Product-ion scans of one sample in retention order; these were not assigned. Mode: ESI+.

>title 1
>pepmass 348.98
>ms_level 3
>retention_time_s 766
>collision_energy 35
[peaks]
109.79, 3
118.94, 7
136.95, 100
233.03, 19
//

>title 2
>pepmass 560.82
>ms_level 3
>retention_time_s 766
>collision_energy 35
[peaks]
232.81, 2
349.04, 100
//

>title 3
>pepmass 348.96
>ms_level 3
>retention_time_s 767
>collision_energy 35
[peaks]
109.94, 2
118.86, 6
136.89, 100
233.14, 24
//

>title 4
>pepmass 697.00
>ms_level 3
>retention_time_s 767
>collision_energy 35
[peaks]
232.96, 5
348.96, 100
445.26, 4
484.90, 20
560.81, 11
//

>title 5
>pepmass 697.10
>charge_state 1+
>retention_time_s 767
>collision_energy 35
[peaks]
349.02, 100
484.72, 11
560.91, 24
//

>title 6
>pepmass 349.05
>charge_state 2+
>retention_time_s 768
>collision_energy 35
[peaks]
109.93, 4
119.03, 8
136.93, 100
233.06, 25
//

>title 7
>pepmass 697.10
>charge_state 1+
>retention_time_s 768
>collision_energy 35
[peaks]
349.00, 100
350.05, 8
484.77, 14
560.84, 22
//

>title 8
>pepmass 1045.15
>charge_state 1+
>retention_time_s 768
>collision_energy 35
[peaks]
349.05, 8
484.89, 3
560.90, 3
697.05, 100
822.72, 2
//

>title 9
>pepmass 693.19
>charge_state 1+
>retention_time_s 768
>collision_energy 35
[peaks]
348.99, 100
//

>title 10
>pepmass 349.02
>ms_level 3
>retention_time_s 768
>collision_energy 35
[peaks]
109.99, 3
119.03, 10
136.91, 100
233.00, 32
//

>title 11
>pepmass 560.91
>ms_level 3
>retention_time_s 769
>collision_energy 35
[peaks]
233.23, 7
296.48, 9
349.08, 100
//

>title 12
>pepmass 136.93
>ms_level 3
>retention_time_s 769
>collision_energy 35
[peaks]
93.99, 100
//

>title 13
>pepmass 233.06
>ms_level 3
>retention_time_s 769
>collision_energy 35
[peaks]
97.01, 100
//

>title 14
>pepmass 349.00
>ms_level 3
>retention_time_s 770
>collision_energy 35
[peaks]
110.10, 2
119.03, 14
136.90, 100
233.09, 23
//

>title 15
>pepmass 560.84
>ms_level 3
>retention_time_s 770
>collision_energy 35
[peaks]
349.03, 100
542.92, 2
//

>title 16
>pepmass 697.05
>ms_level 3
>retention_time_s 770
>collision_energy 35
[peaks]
348.93, 100
484.93, 4
560.00, 8
561.01, 17
//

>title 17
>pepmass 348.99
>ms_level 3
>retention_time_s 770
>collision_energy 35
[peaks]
109.98, 6
119.03, 4
136.96, 100
233.11, 46
331.00, 5
//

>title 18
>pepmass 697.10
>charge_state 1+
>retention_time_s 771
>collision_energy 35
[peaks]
349.01, 100
350.10, 7
484.74, 16
560.87, 25
//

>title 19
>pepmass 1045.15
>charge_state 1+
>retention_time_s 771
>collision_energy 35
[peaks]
348.71, 2
484.85, 3
542.69, 3
561.08, 2
697.09, 100
//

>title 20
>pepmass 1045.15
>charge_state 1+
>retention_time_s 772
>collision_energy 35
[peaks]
561.09, 14
561.91, 6
595.55, 5
696.91, 100
698.11, 67
817.58, 7
//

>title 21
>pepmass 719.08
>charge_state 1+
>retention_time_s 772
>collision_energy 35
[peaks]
234.96, 3
371.08, 100
//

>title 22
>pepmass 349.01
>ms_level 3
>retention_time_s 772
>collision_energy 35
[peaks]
110.03, 3
119.00, 6
136.93, 100
233.06, 23
//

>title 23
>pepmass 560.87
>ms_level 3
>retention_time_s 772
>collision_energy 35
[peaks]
349.04, 100
//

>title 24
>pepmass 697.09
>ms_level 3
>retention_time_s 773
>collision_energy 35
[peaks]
349.19, 100
508.78, 9
560.63, 22
//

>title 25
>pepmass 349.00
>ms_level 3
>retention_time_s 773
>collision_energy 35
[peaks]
119.04, 4
137.01, 100
233.20, 9
//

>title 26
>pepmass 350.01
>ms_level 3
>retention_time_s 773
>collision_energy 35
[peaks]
136.90, 100
138.00, 60
162.31, 3
233.96, 39
300.98, 4
//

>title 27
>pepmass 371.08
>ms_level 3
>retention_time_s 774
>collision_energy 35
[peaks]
118.86, 3
120.90, 8
158.89, 37
216.89, 6
235.04, 100
//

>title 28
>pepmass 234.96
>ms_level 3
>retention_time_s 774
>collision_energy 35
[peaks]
118.76, 73
121.03, 38
136.96, 100
217.10, 38
//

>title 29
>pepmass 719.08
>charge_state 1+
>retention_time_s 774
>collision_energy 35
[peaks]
234.96, 3
371.13, 100
//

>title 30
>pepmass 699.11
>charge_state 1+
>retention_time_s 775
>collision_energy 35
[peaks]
234.07, 5
348.96, 100
349.99, 70
351.05, 65
484.85, 9
485.81, 12
486.97, 10
560.88, 6
561.79, 15
562.92, 29
//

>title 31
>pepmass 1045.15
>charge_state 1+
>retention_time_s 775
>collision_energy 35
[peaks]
348.96, 5
350.13, 5
411.85, 5
560.85, 7
561.80, 5
571.40, 4
637.35, 5
697.16, 32
698.10, 100
//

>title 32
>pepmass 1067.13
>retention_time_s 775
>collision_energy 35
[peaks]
371.19, 10
583.12, 5
719.12, 100
720.04, 2
//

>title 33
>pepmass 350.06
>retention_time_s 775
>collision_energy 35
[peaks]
109.91, 12
119.01, 14
120.01, 8
136.90, 100
137.99, 98
187.19, 3
232.91, 4
234.10, 60
307.64, 3
315.66, 2
//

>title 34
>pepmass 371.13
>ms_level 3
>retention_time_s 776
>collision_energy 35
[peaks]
118.98, 3
120.90, 5
159.01, 31
235.03, 100
//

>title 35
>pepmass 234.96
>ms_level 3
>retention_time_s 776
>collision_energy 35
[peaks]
118.98, 73
120.98, 34
217.05, 100
//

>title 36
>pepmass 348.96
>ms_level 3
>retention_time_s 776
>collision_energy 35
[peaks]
119.02, 5
136.98, 100
233.04, 24
//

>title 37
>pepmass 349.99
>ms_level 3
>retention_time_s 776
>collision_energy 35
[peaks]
110.04, 6
118.99, 4
136.92, 100
138.01, 57
233.83, 36
259.07, 2
332.36, 2
//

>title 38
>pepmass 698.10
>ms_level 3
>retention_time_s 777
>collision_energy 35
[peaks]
349.11, 100
350.25, 44
562.11, 29
//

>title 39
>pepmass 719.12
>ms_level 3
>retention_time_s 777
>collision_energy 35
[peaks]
235.30, 7
371.07, 100
//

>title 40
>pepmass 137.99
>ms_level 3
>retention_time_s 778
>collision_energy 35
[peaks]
109.77, 100
//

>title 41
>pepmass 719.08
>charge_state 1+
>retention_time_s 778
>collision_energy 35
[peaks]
235.09, 3
371.16, 100
//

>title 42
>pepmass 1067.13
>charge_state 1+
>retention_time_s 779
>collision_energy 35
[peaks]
719.05, 100
824.76, 4
883.82, 3
1007.62, 2
//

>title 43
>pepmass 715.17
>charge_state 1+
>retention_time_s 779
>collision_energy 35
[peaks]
234.87, 2
367.35, 6
371.08, 100
//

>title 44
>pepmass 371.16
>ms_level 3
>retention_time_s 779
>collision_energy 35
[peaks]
120.79, 5
159.04, 32
216.82, 4
234.95, 100
//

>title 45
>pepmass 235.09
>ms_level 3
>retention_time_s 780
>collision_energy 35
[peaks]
52.63, 9
118.78, 22
120.84, 100
216.77, 56
//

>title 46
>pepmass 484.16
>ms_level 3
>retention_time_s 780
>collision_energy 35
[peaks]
355.14, 100
409.28, 4
466.16, 4
//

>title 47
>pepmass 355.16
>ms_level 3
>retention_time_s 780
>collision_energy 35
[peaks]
130.06, 23
143.17, 10
177.00, 26
209.00, 100
211.05, 93
234.99, 43
261.99, 20
298.11, 26
319.04, 9
337.21, 32
//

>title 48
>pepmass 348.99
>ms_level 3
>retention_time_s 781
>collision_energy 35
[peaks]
118.96, 19
137.02, 100
233.04, 41
//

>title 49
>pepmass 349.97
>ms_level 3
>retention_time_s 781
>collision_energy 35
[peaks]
109.92, 5
119.23, 3
119.85, 3
137.02, 100
137.96, 82
150.69, 9
232.76, 6
234.21, 28
261.30, 4
//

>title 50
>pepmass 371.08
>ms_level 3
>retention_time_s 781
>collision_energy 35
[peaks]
120.87, 12
158.96, 30
216.85, 6
234.95, 100
//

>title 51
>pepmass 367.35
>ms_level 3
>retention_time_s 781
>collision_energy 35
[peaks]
270.21, 100
//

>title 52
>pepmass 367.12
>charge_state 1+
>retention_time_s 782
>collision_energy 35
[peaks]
205.08, 100
//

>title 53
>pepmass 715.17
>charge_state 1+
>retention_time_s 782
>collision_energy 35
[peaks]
234.91, 2
367.22, 7
371.04, 100
//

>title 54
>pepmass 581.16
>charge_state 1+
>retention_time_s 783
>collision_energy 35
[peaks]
348.97, 100
369.33, 2
408.97, 3
//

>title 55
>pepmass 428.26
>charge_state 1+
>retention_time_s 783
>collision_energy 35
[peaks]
154.97, 4
175.04, 22
215.08, 18
254.16, 9
366.36, 6
368.23, 5
393.32, 15
394.35, 9
410.25, 18
411.31, 100
//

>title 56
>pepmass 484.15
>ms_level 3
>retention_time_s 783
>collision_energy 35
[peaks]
355.15, 100
409.15, 6
466.16, 6
//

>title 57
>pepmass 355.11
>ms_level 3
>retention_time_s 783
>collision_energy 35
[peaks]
130.05, 34
143.10, 7
176.91, 33
178.96, 6
209.00, 58
211.04, 100
234.95, 59
262.04, 9
298.08, 34
337.09, 37
//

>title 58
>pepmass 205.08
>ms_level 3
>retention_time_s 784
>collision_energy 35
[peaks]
177.29, 100
//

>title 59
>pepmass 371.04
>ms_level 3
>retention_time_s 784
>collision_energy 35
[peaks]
118.94, 4
120.84, 4
158.90, 41
217.00, 3
234.95, 100
//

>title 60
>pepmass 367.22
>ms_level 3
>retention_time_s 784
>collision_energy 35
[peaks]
204.93, 100
269.28, 32
349.40, 31
//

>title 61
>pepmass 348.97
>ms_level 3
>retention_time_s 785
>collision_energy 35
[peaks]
110.15, 8
118.97, 12
137.01, 100
233.19, 21
//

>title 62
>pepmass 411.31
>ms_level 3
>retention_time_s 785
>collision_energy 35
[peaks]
152.14, 6
215.15, 100
253.94, 5
306.21, 5
312.37, 10
314.33, 42
324.23, 16
365.84, 14
393.37, 50
394.40, 46
//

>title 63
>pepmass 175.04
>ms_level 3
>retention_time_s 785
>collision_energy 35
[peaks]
59.84, 11
69.74, 6
111.99, 39
113.05, 8
114.20, 19
115.89, 65
130.02, 15
140.03, 35
157.23, 100
158.14, 76
//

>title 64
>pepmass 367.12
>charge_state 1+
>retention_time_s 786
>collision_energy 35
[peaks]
205.05, 100
//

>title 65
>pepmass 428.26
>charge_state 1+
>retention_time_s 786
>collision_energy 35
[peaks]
175.11, 19
215.12, 13
254.15, 9
314.13, 5
324.27, 4
368.17, 5
393.30, 12
394.27, 13
410.31, 19
411.31, 100
//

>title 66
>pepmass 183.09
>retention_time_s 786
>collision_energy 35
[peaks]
128.95, 9
146.84, 50
164.91, 100
//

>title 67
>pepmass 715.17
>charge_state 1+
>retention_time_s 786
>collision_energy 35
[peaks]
235.08, 2
367.30, 5
371.09, 100
//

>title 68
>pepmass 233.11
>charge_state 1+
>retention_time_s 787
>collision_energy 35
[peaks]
71.98, 100
134.00, 40
160.26, 2
172.95, 5
204.01, 3
204.74, 33
215.03, 22
//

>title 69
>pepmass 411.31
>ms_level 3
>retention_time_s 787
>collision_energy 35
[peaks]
152.14, 8
197.16, 19
215.08, 100
312.21, 8
314.34, 64
324.28, 39
365.97, 9
383.39, 14
393.25, 19
394.38, 49
//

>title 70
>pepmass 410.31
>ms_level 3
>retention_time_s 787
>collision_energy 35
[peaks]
169.02, 21
175.20, 57
197.05, 29
215.13, 100
225.24, 19
314.22, 33
366.22, 15
392.38, 14
393.42, 57
394.40, 39
//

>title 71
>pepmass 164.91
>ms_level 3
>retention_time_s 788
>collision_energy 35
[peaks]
128.95, 30
146.98, 100
//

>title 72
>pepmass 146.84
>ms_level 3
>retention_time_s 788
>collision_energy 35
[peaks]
61.01, 15
68.97, 100
82.99, 6
84.91, 24
110.97, 20
128.97, 81
//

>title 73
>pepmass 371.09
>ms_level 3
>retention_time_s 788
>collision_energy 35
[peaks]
120.84, 6
158.97, 41
217.11, 9
235.00, 100
252.73, 2
271.18, 5
272.53, 2
//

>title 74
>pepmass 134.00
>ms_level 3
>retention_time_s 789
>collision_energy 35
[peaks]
87.80, 32
115.86, 100
//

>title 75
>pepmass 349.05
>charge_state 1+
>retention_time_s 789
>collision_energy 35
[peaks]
109.98, 4
118.92, 12
136.19, 8
136.94, 100
233.07, 25
330.08, 5
331.16, 4
//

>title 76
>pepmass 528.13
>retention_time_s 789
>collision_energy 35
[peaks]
151.94, 15
213.04, 29
347.17, 10
365.16, 4
367.24, 24
377.02, 100
//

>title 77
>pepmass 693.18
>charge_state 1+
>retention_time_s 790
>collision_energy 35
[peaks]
348.99, 100
367.28, 9
368.33, 8
510.17, 17
529.28, 11
530.37, 43
531.36, 9
541.21, 6
542.20, 5
675.39, 6
//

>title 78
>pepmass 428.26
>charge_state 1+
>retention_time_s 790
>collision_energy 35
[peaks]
175.11, 20
215.13, 9
226.13, 4
254.09, 10
314.28, 8
368.30, 11
393.31, 13
394.24, 10
410.32, 23
411.29, 100
//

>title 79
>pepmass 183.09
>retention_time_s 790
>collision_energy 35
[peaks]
128.99, 10
146.88, 58
164.90, 100
//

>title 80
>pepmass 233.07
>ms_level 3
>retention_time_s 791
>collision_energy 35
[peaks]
69.04, 3
83.76, 2
97.00, 100
137.03, 8
//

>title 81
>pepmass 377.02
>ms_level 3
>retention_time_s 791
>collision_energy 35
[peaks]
164.94, 7
183.00, 11
194.81, 6
212.97, 100
323.04, 2
341.15, 4
359.13, 12
//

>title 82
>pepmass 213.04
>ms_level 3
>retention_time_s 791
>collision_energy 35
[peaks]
69.04, 8
84.98, 11
97.02, 100
98.91, 25
114.98, 67
137.20, 8
194.84, 55
212.86, 11
//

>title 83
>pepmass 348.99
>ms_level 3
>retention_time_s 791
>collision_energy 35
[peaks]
111.36, 12
136.95, 100
185.43, 3
232.89, 33
//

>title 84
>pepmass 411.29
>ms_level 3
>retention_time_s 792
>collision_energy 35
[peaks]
152.04, 7
197.08, 14
215.14, 100
314.27, 46
324.24, 30
325.28, 9
366.41, 16
383.39, 11
393.24, 33
394.33, 49
//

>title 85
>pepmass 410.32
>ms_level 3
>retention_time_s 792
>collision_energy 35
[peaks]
175.03, 16
198.03, 37
215.13, 100
312.41, 19
314.20, 91
324.21, 8
368.43, 41
375.67, 17
393.20, 41
394.26, 23
//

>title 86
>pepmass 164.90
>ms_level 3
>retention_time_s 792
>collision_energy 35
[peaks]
129.00, 31
146.93, 100
//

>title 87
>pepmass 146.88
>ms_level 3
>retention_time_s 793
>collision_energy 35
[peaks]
68.88, 100
86.86, 6
101.05, 4
110.82, 11
128.74, 59
//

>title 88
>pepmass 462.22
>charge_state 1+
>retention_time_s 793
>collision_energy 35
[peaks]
147.03, 5
165.01, 8
182.94, 100
344.18, 2
344.90, 27
//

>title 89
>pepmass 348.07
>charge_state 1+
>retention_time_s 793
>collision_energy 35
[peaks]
118.95, 9
135.95, 100
268.11, 4
330.13, 41
//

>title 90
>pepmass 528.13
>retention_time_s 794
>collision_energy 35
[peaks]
151.99, 12
182.98, 2
212.98, 24
347.24, 8
365.07, 3
367.31, 26
377.11, 100
//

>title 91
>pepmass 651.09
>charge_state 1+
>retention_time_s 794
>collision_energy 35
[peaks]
306.08, 27
482.11, 5
500.16, 100
633.22, 7
//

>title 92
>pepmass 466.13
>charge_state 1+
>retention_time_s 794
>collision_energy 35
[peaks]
348.97, 100
430.21, 3
448.41, 4
//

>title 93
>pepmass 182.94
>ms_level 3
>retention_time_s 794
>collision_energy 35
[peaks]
128.94, 8
146.95, 73
164.99, 100
180.38, 7
//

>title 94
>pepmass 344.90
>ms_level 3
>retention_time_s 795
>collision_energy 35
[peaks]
183.16, 100
//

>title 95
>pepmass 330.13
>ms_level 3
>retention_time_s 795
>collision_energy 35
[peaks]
135.92, 100
165.06, 5
202.12, 13
312.14, 4
//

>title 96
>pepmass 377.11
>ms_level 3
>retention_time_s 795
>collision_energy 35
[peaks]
165.00, 7
183.00, 8
194.97, 6
213.01, 100
359.03, 8
//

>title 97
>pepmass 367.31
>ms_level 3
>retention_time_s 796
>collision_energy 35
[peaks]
205.13, 100
217.98, 5
332.07, 5
//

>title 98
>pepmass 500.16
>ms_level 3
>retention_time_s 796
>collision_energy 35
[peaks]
162.12, 4
177.91, 2
189.95, 3
288.21, 58
306.03, 100
368.03, 21
386.16, 23
420.23, 19
452.11, 17
482.20, 33
//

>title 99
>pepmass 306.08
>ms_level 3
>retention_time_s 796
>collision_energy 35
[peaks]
94.96, 6
111.98, 86
161.94, 14
177.92, 100
195.10, 4
208.06, 20
225.83, 14
288.30, 27
//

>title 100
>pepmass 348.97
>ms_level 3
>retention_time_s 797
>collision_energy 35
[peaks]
119.02, 3
137.04, 100
233.09, 50
//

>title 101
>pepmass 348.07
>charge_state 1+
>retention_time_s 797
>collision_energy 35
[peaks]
118.91, 5
135.89, 100
250.23, 3
268.11, 5
330.12, 37
//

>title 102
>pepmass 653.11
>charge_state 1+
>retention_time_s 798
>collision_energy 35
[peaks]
306.13, 14
324.00, 25
330.11, 5
420.14, 8
444.19, 4
499.99, 4
518.00, 4
542.08, 54
555.21, 100
635.14, 31
//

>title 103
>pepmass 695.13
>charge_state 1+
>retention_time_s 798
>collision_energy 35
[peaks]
347.14, 9
348.11, 100
370.06, 9
371.19, 7
675.97, 3
676.93, 3
//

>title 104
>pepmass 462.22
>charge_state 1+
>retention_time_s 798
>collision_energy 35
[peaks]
146.84, 4
164.99, 8
182.97, 100
344.79, 39
//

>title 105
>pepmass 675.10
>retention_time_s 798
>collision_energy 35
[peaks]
346.15, 9
442.13, 5
521.99, 3
523.20, 3
524.24, 14
540.09, 100
564.07, 4
577.25, 10
657.17, 51
//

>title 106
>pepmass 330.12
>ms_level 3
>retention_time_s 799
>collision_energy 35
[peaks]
118.96, 4
136.02, 100
165.10, 3
202.07, 3
216.95, 11
//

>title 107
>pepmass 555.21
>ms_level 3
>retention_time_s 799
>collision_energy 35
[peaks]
178.11, 2
226.02, 8
306.23, 2
372.06, 3
420.22, 100
537.08, 3
//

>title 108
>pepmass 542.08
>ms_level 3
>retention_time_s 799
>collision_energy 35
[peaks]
330.19, 68
348.07, 100
406.93, 10
416.21, 17
443.44, 17
444.34, 14
524.10, 34
//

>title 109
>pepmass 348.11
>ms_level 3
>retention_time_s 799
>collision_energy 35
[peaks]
118.95, 8
135.96, 100
235.93, 2
250.09, 18
268.11, 7
330.14, 95
//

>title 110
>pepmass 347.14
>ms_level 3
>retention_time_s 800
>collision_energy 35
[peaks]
135.44, 5
174.64, 6
214.84, 2
235.05, 27
249.16, 82
267.26, 3
278.09, 3
329.22, 100
330.12, 58
//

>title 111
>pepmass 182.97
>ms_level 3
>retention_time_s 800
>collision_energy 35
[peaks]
128.91, 7
146.76, 42
165.02, 100
//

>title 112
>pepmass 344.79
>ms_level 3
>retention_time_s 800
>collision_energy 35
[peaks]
182.84, 100
//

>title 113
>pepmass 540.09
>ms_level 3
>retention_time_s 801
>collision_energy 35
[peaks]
328.04, 7
346.11, 16
389.03, 4
424.21, 5
426.06, 4
429.15, 17
442.17, 100
492.04, 4
504.22, 3
522.16, 17
//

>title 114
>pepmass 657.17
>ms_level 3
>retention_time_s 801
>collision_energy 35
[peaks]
328.17, 6
351.20, 5
522.09, 5
537.14, 6
546.23, 15
559.22, 100
639.12, 20
//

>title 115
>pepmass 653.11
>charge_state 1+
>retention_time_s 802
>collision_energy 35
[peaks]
306.06, 7
324.08, 16
330.22, 4
347.07, 7
420.22, 5
444.19, 3
500.14, 2
542.16, 43
555.17, 100
635.08, 23
//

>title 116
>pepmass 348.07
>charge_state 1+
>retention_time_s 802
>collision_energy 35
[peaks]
118.92, 5
136.00, 100
250.17, 9
268.10, 5
330.13, 52
//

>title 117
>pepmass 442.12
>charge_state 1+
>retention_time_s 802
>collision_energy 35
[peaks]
213.04, 18
227.09, 10
325.00, 100
345.23, 5
353.35, 3
354.05, 13
408.43, 3
423.96, 26
433.69, 5
//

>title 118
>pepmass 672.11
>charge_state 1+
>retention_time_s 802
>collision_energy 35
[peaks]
328.88, 9
330.18, 7
347.00, 79
348.19, 100
414.31, 7
422.20, 5
565.11, 8
605.89, 8
653.05, 23
654.00, 31
//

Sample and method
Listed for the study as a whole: food metagenome, blank sample
Acquired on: LTQ-FT (Thermo Fisher Scientific)
Run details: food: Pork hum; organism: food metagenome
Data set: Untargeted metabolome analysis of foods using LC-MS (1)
